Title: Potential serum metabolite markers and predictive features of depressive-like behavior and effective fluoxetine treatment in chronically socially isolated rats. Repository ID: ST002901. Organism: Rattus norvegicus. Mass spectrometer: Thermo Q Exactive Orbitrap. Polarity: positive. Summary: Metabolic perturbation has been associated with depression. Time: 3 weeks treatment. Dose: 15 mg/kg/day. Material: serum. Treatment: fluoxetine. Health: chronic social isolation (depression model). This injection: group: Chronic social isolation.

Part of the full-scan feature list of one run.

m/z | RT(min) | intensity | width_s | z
154.0495 | 16.47 | 4.3e4 | 30 | -
228.2317 | 16.47 | 3.7e4 | 214 | -
117.1020 | 16.47 | 2.4e4 | 26 | -
83.0438 | 16.47 | 2.4e4 | 59 | -
184.1235 | 16.52 | 7.5e5 | 13 | -
70.0650 | 16.52 | 6.4e5 | 16 | -
359.2377 | 16.52 | 6.0e5 | 13 | -
184.1292 | 16.52 | 2.2e5 | 13 | -
138.1050 | 16.52 | 1.6e5 | 16 | -
167.1037 | 16.52 | 1.5e5 | 13 | -
187.1305 | 16.52 | 7.8e4 | 13 | -
198.0973 | 16.52 | 4.9e4 | 13 | -
140.0814 | 16.52 | 3.1e4 | 13 | -
252.1335 | 16.58 | 1.9e5 | 13 | -
210.0570 | 16.58 | 3.1e4 | 99 | -
105.0446 | 16.58 | 2.5e4 | 33 | -
154.9899 | 16.63 | 1.4e6 | 13 | -
138.9950 | 16.63 | 8.8e5 | 13 | -
126.1024 | 16.63 | 6.5e5 | 13 | -
224.0111 | 16.63 | 6.4e5 | 13 | -
153.0656 | 16.63 | 5.9e5 | 13 | -
139.9876 | 16.63 | 5.6e5 | 13 | -
204.1338 | 16.63 | 4.4e5 | 13 | -
110.0198 | 16.63 | 3.7e5 | 13 | -
196.0164 | 16.63 | 3.6e5 | 13 | -
181.0141 | 16.63 | 3.2e5 | 13 | -
180.0213 | 16.63 | 3.0e5 | 13 | -
171.0898 | 16.63 | 2.9e5 | 13 | -
199.0007 | 16.63 | 2.8e5 | 13 | -
181.9880 | 16.63 | 2.7e5 | 13 | -
180.9892 | 16.63 | 2.7e5 | 13 | -
109.0758 | 16.63 | 2.4e5 | 13 | -
141.9579 | 16.63 | 2.4e5 | 13 | -
141.9831 | 16.63 | 2.2e5 | 13 | -
125.0707 | 16.63 | 2.0e5 | 26 | -
226.0113 | 16.63 | 1.8e5 | 20 | -
153.0105 | 16.63 | 1.5e5 | 13 | -
157.0057 | 16.63 | 1.5e5 | 20 | -
155.9736 | 16.63 | 1.3e5 | 17 | -
128.9505 | 16.63 | 1.1e5 | 13 | -
137.9872 | 16.63 | 1.1e5 | 20 | -
96.0678 | 16.63 | 7.8e4 | 13 | -
83.0707 | 16.63 | 7.6e4 | 43 | -
274.1867 | 16.63 | 7.5e4 | 23 | -
354.9309 | 16.63 | 5.6e4 | 20 | -
102.0337 | 16.63 | 2.0e4 | 30 | -
64.0158 | 16.69 | 1.0e6 | 36 | -
114.0660 | 16.74 | 7.2e5 | 43 | -
130.1588 | 16.74 | 5.4e5 | 59 | -
60.0446 | 16.74 | 2.7e5 | 40 | -
337.1705 | 16.74 | 2.0e5 | 26 | -
147.1682 | 16.74 | 3.7e4 | 30 | -
104.1068 | 16.80 | 1.5e6 | 72 | -
179.1280 | 16.80 | 1.0e6 | 16 | 2
221.1491 | 16.80 | 7.9e5 | 10 | -
357.2486 | 16.80 | 7.9e5 | 13 | 1
209.1280 | 16.80 | 6.0e5 | 13 | -
242.6414 | 16.80 | 4.3e5 | 13 | -
524.3699 | 16.80 | 1.4e5 | 30 | -
147.1173 | 16.85 | 1.3e6 | 16 | -
130.0913 | 16.85 | 1.0e6 | 13 | -
130.0901 | 16.85 | 8.5e5 | 16 | -
147.1033 | 16.85 | 4.8e5 | 16 | -
102.0912 | 16.85 | 4.2e5 | 23 | -
130.0798 | 16.85 | 3.4e5 | 10 | -
227.1132 | 16.85 | 3.3e5 | 13 | -
247.0368 | 16.85 | 2.8e5 | 20 | -
147.1256 | 16.85 | 2.4e5 | 13 | -
130.0781 | 16.85 | 2.4e5 | 13 | -
276.1907 | 16.85 | 1.9e5 | 13 | -
113.0595 | 16.85 | 1.4e5 | 16 | -
301.2314 | 16.85 | 1.2e5 | 13 | -
279.1543 | 16.85 | 1.1e5 | 33 | -
83.0682 | 16.85 | 7.4e4 | 36 | -
138.0911 | 16.85 | 6.6e4 | 227 | -
227.0835 | 16.85 | 6.1e4 | 36 | -
146.0598 | 16.85 | 5.7e4 | 273 | -
170.1283 | 16.85 | 5.2e4 | 30 | -
117.0656 | 16.85 | 3.9e4 | 43 | -
263.1595 | 16.85 | 3.4e4 | 23 | -
261.0525 | 16.85 | 3.4e4 | 13 | -
293.2173 | 16.91 | 1.6e6 | 13 | 1
191.0762 | 16.91 | 1.4e6 | 20 | 1
112.0754 | 16.91 | 8.7e5 | 13 | 1
169.0943 | 16.91 | 8.6e5 | 20 | -
74.0599 | 16.91 | 5.6e5 | 20 | 1
101.1071 | 16.91 | 5.1e5 | 13 | -
90.0943 | 16.91 | 4.8e5 | 13 | -
154.1231 | 16.91 | 4.6e5 | 13 | -
83.0577 | 16.91 | 4.4e5 | 53 | -
347.1366 | 16.91 | 3.7e5 | 16 | 1
399.1433 | 16.91 | 3.3e5 | 20 | 1
120.0654 | 16.91 | 3.2e5 | 23 | -
359.1631 | 16.91 | 2.9e5 | 20 | -
369.2483 | 16.91 | 2.7e5 | 16 | -
111.0914 | 16.91 | 2.4e5 | 16 | -
136.0997 | 16.91 | 2.2e5 | 13 | -
315.1993 | 16.91 | 1.8e5 | 16 | -
272.1707 | 16.91 | 1.6e5 | 13 | -
85.0646 | 16.91 | 1.6e5 | 13 | -
